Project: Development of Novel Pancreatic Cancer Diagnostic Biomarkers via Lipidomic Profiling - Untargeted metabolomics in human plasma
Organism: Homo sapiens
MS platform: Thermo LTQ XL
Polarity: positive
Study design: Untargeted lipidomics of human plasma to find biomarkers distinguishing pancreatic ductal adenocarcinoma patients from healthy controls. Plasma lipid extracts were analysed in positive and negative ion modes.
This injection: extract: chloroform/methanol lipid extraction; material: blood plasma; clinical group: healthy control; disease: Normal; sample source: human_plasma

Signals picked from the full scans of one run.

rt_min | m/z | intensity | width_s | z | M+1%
0.49 | 121.085 | 2.8e6 | 19 | - | -
1.06 | 121.085 | 2.7e6 | 27 | - | -
1.06 | 199.168 | 7.3e5 | 3 | - | -
1.09 | 62.068 | 6.8e5 | 3 | - | -
1.12 | 138.906 | 1.4e6 | 2 | - | -
1.13 | 162.112 | 2.3e6 | 2 | - | -
1.13 | 80.947 | 2.0e6 | 6 | - | -
1.13 | 114.066 | 1.6e6 | 7 | - | -
1.14 | 203.052 | 7.5e6 | 12 | - | -
1.16 | 116.070 | 1.6e6 | 10 | - | -
1.19 | 83.046 | 1.2e7 | 14 | - | -
1.19 | 136.047 | 1.2e6 | 4 | - | -
1.20 | 143.067 | 3.6e6 | 17 | - | -
1.20 | 140.068 | 1.6e6 | 7 | - | -
1.23 | 118.086 | 3.5e6 | 15 | - | -
1.23 | 83.021 | 1.9e6 | 8 | - | -
1.24 | 301.140 | 9.9e6 | 15 | 1 | 17
1.24 | 219.026 | 2.5e6 | 12 | - | -
1.24 | 281.171 | 2.2e6 | 16 | - | -
1.25 | 157.083 | 2.2e6 | 17 | - | -
1.27 | 106.950 | 1.4e6 | 5 | - | -
1.27 | 90.976 | 5.0e6 | 11 | - | -
1.27 | 158.963 | 3.6e6 | 10 | - | -
1.27 | 226.951 | 2.9e6 | 10 | - | -
1.27 | 317.114 | 2.2e6 | 12 | - | -
1.28 | 242.924 | 1.5e6 | 4 | - | -
1.35 | 132.101 | 6.7e6 | 18 | - | -
1.35 | 166.085 | 2.9e6 | 16 | - | -
1.35 | 205.074 | 1.2e6 | 2 | - | -
1.39 | 245.135 | 2.1e6 | 2 | - | -
1.43 | 145.017 | 1.8e6 | 11 | - | -
1.46 | 205.075 | 2.1e6 | 80 | - | -
1.46 | 399.244 | 1.2e6 | 8 | - | -
1.53 | 185.114 | 1.9e6 | 7 | - | -
1.54 | 229.140 | 4.3e6 | 6 | - | -
1.54 | 207.158 | 4.3e6 | 5 | - | -
1.54 | 163.132 | 3.4e6 | 5 | - | -
1.57 | 359.202 | 2.5e6 | 5 | - | -
1.57 | 391.229 | 2.2e6 | 4 | - | -
1.66 | 103.111 | 2.4e7 | 152 | 1 | 7
